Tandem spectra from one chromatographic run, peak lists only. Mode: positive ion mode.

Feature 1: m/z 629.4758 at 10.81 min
- LARGE (>40%): 629.475
- MEDIUM (10-40%): 317.205, 277.212
- SMALL (<10%): 373.238, 121.098, 615.496, 337.279, 627.479, 351.252, 149.132, 95.085, 353.268, 339.291, 279.229, 99.079

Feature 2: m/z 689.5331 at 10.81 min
- LARGE (>40%): 689.534, 657.509
- MEDIUM (10-40%): 547.470, 548.475, 177.051
- SMALL (<10%): 658.516, 337.269, 435.248, 313.278, 361.215, 263.235, 409.290, 686.439

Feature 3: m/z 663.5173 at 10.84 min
- LARGE (>40%): 663.519
- SMALL (<10%): 631.496, 351.253, 495.268, 617.516, 407.273, 311.291, 313.277, 661.533

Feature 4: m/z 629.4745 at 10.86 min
- LARGE (>40%): 629.476
- SMALL (<10%): 317.214, 627.475, 339.287

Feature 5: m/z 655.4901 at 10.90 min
- LARGE (>40%): 655.492
- MEDIUM (10-40%): 653.485
- SMALL (<10%): 317.208, 365.263

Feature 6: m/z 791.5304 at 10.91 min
- LARGE (>40%): 791.530
- MEDIUM (10-40%): 184.072
- SMALL (<10%): 511.285, 535.286, 615.503, 512.294, 788.618, 789.624, 616.495, 536.292, 185.073

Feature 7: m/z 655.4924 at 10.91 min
- LARGE (>40%): 655.493
- MEDIUM (10-40%): 317.208
- SMALL (<10%): 311.295, 653.498

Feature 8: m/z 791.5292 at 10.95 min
- LARGE (>40%): 184.072, 791.526
- MEDIUM (10-40%): 535.288
- SMALL (<10%): 788.607, 185.073, 789.620, 615.491

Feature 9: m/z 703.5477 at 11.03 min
- LARGE (>40%): 703.551
- MEDIUM (10-40%): 367.282
- SMALL (<10%): 423.310, 384.327, 368.288, 701.529

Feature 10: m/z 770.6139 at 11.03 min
- LARGE (>40%): 184.072, 262.252
- MEDIUM (10-40%): 572.536, 280.265, 573.543, 263.256, 590.548, 250.250, 591.552, 185.075
- SMALL (<10%): 574.550, 560.540, 752.592, 233.222

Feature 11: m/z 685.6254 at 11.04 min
- LARGE (>40%): 386.341, 384.326
- MEDIUM (10-40%): 387.345, 401.352, 667.615, 403.368, 385.330, 105.069
- SMALL (<10%): 668.617, 402.355, 355.300, 404.369

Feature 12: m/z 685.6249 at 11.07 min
- LARGE (>40%): 386.341, 384.325
- MEDIUM (10-40%): 387.346, 401.352, 385.329, 403.367, 667.615, 105.069
- SMALL (<10%): 668.620, 355.297, 402.354, 404.371

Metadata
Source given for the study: food metagenome
Instrument: maXis
Preparation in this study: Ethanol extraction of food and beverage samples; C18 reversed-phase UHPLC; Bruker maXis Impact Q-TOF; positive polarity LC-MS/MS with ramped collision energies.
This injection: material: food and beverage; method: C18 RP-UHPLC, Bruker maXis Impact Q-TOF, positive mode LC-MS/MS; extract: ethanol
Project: Global Foodomics dataset 3500
Keywords: food
Accession: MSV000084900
